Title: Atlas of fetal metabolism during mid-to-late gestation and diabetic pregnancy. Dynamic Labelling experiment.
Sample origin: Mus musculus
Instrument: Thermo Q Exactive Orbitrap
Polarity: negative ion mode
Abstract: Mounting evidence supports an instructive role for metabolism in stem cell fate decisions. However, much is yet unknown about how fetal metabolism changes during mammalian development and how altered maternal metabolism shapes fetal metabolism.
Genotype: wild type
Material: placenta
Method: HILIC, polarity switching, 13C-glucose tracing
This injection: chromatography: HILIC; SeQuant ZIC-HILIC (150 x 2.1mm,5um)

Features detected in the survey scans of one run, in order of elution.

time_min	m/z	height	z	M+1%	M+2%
5.83	272.0879	1.4e4	-	-	-
5.88	354.0305	2.0e5	-	-	-
5.88	239.0025	1.7e5	-	-	-
5.88	205.0817	1.6e5	-	-	-
5.88	256.0584	1.2e5	-	-	-
5.88	238.0241	1.1e5	-	-	-
5.88	124.0059	1.0e5	-	-	-
5.88	377.0844	9.0e4	1	24	-
5.88	363.1525	8.7e4	-	-	-
5.88	246.0561	7.8e4	-	-	-
5.88	246.1086	5.7e4	-	-	-
5.88	218.0213	5.5e4	-	-	-
5.88	172.0965	5.5e4	-	-	-
5.88	226.0113	5.0e4	-	-	-
5.88	216.0866	4.7e4	-	-	-
5.88	180.0575	4.6e4	-	-	-
5.88	171.1125	4.4e4	-	-	-
5.88	258.0553	3.9e4	-	-	-
5.88	189.0391	3.8e4	-	-	-
5.88	354.0819	3.6e4	-	-	-
5.88	258.0740	3.6e4	-	-	-
5.88	302.1349	3.4e4	-	-	-
5.88	455.0962	3.3e4	-	-	-
5.88	248.0530	3.0e4	-	-	-
5.88	247.0925	2.4e4	-	-	-
5.94	131.0448	2.1e5	-	-	-
5.94	338.1129	2.0e5	-	-	-
5.94	784.1475	1.9e5	1	36	-
5.94	502.2752	1.8e5	-	-	-
5.94	163.0386	1.8e5	-	-	-
5.94	304.0791	1.1e5	-	-	-
5.94	119.0487	8.8e4	-	-	-
5.94	391.5701	7.5e4	2	40	-
5.94	171.0761	7.2e4	-	-	-
5.94	339.1910	6.5e4	-	-	-
5.94	401.1549	6.1e4	-	-	-
5.94	290.0669	3.8e4	-	-	-
5.94	167.0118	3.7e4	-	-	-
5.94	167.5114	3.0e4	-	-	-
5.94	134.0597	2.1e4	-	-	-
